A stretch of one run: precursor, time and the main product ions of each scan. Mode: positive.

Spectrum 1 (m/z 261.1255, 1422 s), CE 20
Peak m/z,int
56.940,602
141.959,397
148.097,123
148.848,123
177.015,506
189.873,123
256.729,123
261.125,999

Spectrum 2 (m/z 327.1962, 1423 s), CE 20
Peak m/z,int
55.933,677
127.155,152
131.143,152
134.938,152
136.990,152
150.910,271
151.932,152
191.961,474
195.867,152
235.895,152
264.851,152
283.190,847
288.898,152
291.997,999

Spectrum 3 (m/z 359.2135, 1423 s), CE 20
Peak m/z,int
48.907,166
55.933,999
71.087,851
96.003,166
186.960,166
192.991,166
220.833,166
238.903,647
276.879,647
287.079,166
296.729,166
334.103,166
340.002,777

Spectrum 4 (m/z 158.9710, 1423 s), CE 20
Peak m/z,int
41.226,82
41.783,82
46.187,82
56.781,82
56.942,999
57.942,154
62.362,82
63.319,82
66.735,82
70.957,472
72.312,82
80.471,82
84.728,82
130.473,82
137.237,82
143.362,82
152.475,82

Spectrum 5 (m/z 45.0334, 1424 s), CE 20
Peak m/z,int
44.756,999

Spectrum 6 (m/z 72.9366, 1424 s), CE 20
Peak m/z,int
44.977,679
50.702,180
58.069,180
60.221,180
61.577,180
72.935,999

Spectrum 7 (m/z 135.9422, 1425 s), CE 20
Peak m/z,int
47.218,999
67.178,999
70.146,999
70.160,999
93.615,999
101.715,999
109.299,999

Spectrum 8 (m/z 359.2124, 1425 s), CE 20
Peak m/z,int
40.968,173
45.064,173
52.946,173
78.067,173
84.088,941
110.104,173
140.903,173
167.933,634
179.203,173
193.947,173
209.010,999
256.933,173
301.208,922
314.898,173

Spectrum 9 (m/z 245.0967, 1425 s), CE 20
Peak m/z,int
81.028,214
90.946,999
128.841,214
245.095,428

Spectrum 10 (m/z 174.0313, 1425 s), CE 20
Peak m/z,int
52.399,108
52.535,108
52.887,108
55.376,108
55.607,108
55.934,999
64.606,108
67.423,108
70.643,108
70.939,108
79.817,108
81.689,108
94.054,108
149.585,108

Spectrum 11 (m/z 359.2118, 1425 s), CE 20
Peak m/z,int
80.946,512
96.904,230
145.964,999
180.007,230
191.127,230
242.022,230
291.948,230
294.187,230

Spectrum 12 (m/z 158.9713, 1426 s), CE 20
Peak m/z,int
55.932,274
55.945,419
56.942,999
62.956,72
70.957,540
89.962,72
92.074,72
95.081,72
122.958,72

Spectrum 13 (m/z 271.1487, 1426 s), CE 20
Peak m/z,int
45.033,509
48.992,170
95.916,170
100.074,754
104.949,622
132.901,434
149.922,999
210.961,716
249.016,905
254.299,245

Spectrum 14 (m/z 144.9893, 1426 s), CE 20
Peak m/z,int
43.802,999
50.249,999
66.763,999
91.774,999
96.311,999
110.274,999
122.463,999

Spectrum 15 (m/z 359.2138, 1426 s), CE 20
Peak m/z,int
41.981,243
68.041,243
100.121,243
137.182,243
147.905,999
159.018,243
166.931,810
167.915,891
181.055,243
186.784,243
231.895,243
267.805,243
348.167,243
359.216,972

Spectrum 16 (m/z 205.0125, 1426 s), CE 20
Peak m/z,int
40.970,321
55.932,654
58.086,107
116.890,107
162.998,999
166.101,107

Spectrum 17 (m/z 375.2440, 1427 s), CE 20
Peak m/z,int
57.033,102
58.072,88
114.994,16
150.018,50
199.788,74
249.820,16
253.195,16
255.305,16
257.904,16
289.111,16
295.791,16
315.842,31
350.721,16
372.737,16
375.244,999

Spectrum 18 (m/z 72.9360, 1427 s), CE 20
Peak m/z,int
46.152,96
55.934,999
58.453,96
61.434,96

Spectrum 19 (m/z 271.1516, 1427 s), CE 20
Peak m/z,int
45.246,281
46.418,281
51.339,281
59.116,281
66.722,281
71.195,281
82.600,281
99.145,281
120.951,937
145.359,281
147.242,281
165.903,999
232.916,281

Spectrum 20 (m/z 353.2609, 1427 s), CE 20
Peak m/z,int
53.047,152
72.098,152
101.868,152
139.077,643
152.118,152
180.883,745
227.125,999
243.209,152
309.132,152
316.814,152

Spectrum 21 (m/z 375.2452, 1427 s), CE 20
Peak m/z,int
119.047,131
131.172,38
157.058,38
170.126,38
187.998,38
240.845,38
293.928,38
294.098,38
296.064,190
297.987,38
375.247,999

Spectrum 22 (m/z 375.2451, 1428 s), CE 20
Peak m/z,int
87.949,15
134.121,15
159.828,15
171.112,24
193.831,15
243.212,15
257.976,66
313.115,15
375.245,999

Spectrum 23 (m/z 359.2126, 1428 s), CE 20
Peak m/z,int
51.963,237
71.084,999
83.041,237
147.013,237
207.798,237
208.978,237
211.892,237
246.032,289
250.163,237
293.153,237
301.071,710
326.403,237
351.044,237
359.214,815

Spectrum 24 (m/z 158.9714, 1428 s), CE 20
Peak m/z,int
55.053,335
55.934,301
56.941,999
61.011,62
72.937,212
121.111,62
131.994,62

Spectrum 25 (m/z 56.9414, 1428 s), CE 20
Peak m/z,int
55.934,999
65.102,120
73.977,120
88.561,120
103.623,120
135.713,120
156.916,120
171.692,120
206.875,120
213.195,133
222.101,120
229.508,120
258.442,120
261.233,120
296.472,120
304.394,120
317.217,120
324.769,120
355.440,120
359.863,120
377.706,120

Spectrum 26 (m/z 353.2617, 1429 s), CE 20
Peak m/z,int
40.971,500
45.031,999
61.039,545
70.097,136
77.923,136
104.975,136
110.998,136
133.910,757
161.821,136
224.827,136
232.043,136
236.731,136

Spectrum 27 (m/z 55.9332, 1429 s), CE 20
Peak m/z,int
40.944,72
42.820,72
50.380,72
51.879,72
55.933,999

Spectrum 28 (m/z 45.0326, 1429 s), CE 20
Peak m/z,int
45.032,999

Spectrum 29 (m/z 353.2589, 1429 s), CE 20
Peak m/z,int
65.894,118
91.042,118
101.022,118
121.063,999
131.000,552
134.894,118
161.042,723
165.901,657
257.880,250
288.153,118
291.916,880
309.165,289
327.978,118
339.086,118
342.126,118

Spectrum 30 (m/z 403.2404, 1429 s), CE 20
Peak m/z,int
90.037,102
91.126,102
102.007,102
113.931,102
150.124,102
159.129,102
160.146,102
160.984,568
174.091,102
184.888,420
277.187,102
301.194,102
403.238,999

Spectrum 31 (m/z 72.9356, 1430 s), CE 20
Peak m/z,int
49.988,999
60.011,999

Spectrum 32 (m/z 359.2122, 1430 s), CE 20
Peak m/z,int
41.038,999
43.977,184
44.014,856
110.033,184
124.921,184
161.885,184
200.090,184
235.953,184
243.959,816
258.828,184
283.855,612
307.002,184
350.738,184
359.210,673

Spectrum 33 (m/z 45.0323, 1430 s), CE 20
Peak m/z,int
40.367,183
43.017,999

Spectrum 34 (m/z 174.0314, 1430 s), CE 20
Peak m/z,int
62.999,999
71.961,729
117.925,243
124.064,243

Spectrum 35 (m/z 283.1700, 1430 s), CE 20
Peak m/z,int
41.327,60
43.017,480
45.032,999
46.066,373
46.555,173
47.590,60
53.240,60
55.054,546
57.069,380
71.087,533
73.028,260
82.243,60
90.085,60
101.081,320
102.020,60
104.431,60
117.502,60
126.992,60
130.376,60
130.978,253
140.698,60
140.717,60

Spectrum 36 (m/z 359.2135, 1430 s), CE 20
Peak m/z,int
45.982,161
116.121,161
162.077,161
167.916,232
175.873,161
190.016,161
192.849,161
221.986,161
237.893,161
260.264,161
286.014,767
359.213,999

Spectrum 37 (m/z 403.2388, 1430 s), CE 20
Peak m/z,int
66.889,195
242.037,195
276.737,195
303.115,999
309.306,195
312.159,695
322.778,195
329.186,195
361.200,195
361.947,695
365.196,195
369.250,195
397.834,195
401.731,195

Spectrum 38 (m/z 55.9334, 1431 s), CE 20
Peak m/z,int
40.729,65
54.041,65
55.933,999

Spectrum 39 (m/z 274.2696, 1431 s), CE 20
Peak m/z,int
43.925,195
57.068,847
114.982,999
156.976,521
194.781,282
212.965,890
218.017,847
245.196,195
255.246,934

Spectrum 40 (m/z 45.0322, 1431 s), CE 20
Peak m/z,int
41.297,999
42.674,999

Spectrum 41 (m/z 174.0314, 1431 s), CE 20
Peak m/z,int
55.934,414
72.896,219
112.900,219
113.959,999
137.830,219

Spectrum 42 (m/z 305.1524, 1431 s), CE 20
Peak m/z,int
128.930,98
161.132,315
180.214,98
208.969,98
229.755,98
264.912,98
285.034,98
297.293,98
305.153,999

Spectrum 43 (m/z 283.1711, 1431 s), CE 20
Peak m/z,int
45.033,999
55.053,282
57.069,287
58.073,234
89.546,80
99.145,48
102.911,48
105.710,48
106.319,48
106.851,48
107.041,48
142.979,197

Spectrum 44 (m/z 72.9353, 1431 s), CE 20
Peak m/z,int
40.112,204
51.918,204
52.063,204
55.932,976
57.627,204
58.915,204
63.529,204
65.852,204
72.936,999

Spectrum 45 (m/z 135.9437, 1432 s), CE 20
Peak m/z,int
45.438,999
52.617,999
55.230,999
62.124,999
74.716,999
80.392,999
88.460,999
93.396,999
96.969,999
106.692,999
122.516,999

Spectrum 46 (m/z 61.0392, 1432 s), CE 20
Peak m/z,int
44.012,999
46.281,237
46.658,237
49.980,237
50.391,237

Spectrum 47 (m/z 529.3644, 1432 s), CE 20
Peak m/z,int
45.033,874
56.086,161
104.923,161
138.052,660
165.088,820
174.938,161
204.204,161
272.268,161
282.741,161
291.229,571
314.340,161
336.255,392
339.685,161
352.111,161
359.198,500
380.899,999
404.059,161
458.549,161
471.006,339

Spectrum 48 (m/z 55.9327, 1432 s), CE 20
Peak m/z,int
46.198,97
52.901,97
55.933,999

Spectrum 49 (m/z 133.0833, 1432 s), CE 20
Peak m/z,int
41.259,999
50.478,999
56.508,999
58.271,999
59.651,999
64.711,999
73.291,999
101.963,999

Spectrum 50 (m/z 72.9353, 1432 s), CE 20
Peak m/z,int
49.299,250
52.791,250
55.933,999
56.494,583
56.783,250
65.021,250
67.394,250
70.727,250

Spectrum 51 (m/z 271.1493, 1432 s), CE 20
Peak m/z,int
45.033,999
90.901,242
102.020,95
132.899,442
149.932,400
152.902,452
153.823,95
158.115,95
183.070,95
198.086,95
210.904,368
210.948,294
225.218,484

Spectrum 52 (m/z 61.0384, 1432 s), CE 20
Peak m/z,int
57.153,999

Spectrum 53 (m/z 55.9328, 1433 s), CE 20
Peak m/z,int
40.677,54
41.189,54
44.527,54
46.467,54
53.938,287
55.934,999

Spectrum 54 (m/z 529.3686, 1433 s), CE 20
Peak m/z,int
42.005,214
45.024,214
69.045,214
82.080,214
121.063,904
124.111,214
133.081,285
168.054,214
173.985,214
191.112,951
253.136,999
258.323,214
275.009,214
315.174,904
328.365,214
338.097,214
346.315,333
366.958,238
377.828,214
426.799,714
477.508,214
491.011,214

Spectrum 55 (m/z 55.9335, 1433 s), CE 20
Peak m/z,int
42.605,27
55.933,999

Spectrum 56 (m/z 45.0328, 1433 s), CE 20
Peak m/z,int
41.556,999

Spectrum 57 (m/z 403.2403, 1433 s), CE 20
Peak m/z,int
54.952,999
105.026,999
124.153,999
173.079,999
214.234,999
223.152,999
239.773,999
257.891,999
281.305,999
301.887,999
305.888,999
376.070,999
392.217,999

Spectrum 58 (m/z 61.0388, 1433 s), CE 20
Peak m/z,int
40.810,999
46.487,999
48.237,999
57.381,999

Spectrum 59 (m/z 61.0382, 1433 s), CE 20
Peak m/z,int
45.296,999
49.670,999

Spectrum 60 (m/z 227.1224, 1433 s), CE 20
Peak m/z,int
41.038,770
46.067,704
46.944,147
51.034,540
53.936,999
76.026,147
83.894,147
100.905,147
115.156,147
115.964,590
211.878,147
222.849,147

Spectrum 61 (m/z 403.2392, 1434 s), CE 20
Peak m/z,int
45.043,450
63.983,450
78.959,450
137.005,450
155.032,450
165.796,450
170.951,450
201.895,450
224.073,450
224.744,450
238.764,450
251.757,450
285.056,450
287.193,450
351.259,450
358.796,450
360.221,450
377.022,450
403.245,999

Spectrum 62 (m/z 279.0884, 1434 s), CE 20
Peak m/z,int
55.933,392
59.048,424
74.952,304
114.982,999
116.048,200
116.971,176
117.932,168
135.942,559
144.958,272
158.972,288
159.975,272
160.964,440
160.986,352
177.984,312
178.979,120
178.997,200
191.000,296
194.867,272
202.998,384
205.012,344
220.035,264
279.090,256

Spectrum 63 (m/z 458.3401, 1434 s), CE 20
Peak m/z,int
45.033,999
49.981,107
79.886,107
81.905,107
101.010,107
110.948,107
147.075,761
221.802,107
275.969,107
296.194,476
309.273,369
315.179,357
321.875,107
339.240,476
363.306,107
437.920,107
440.740,107

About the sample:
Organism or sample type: Homo sapiens
Acquired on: Bruker TIMS tof MS
Run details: material: urine; extract: untreated raw urine; sample source: Urine; chromatography: Reversed phase; Bruker Intensity Solo 1.8 C18-2 (2.1 × 100 mm 1.8 μm 90 Å); factor: Metabolite peak Area
Dataset: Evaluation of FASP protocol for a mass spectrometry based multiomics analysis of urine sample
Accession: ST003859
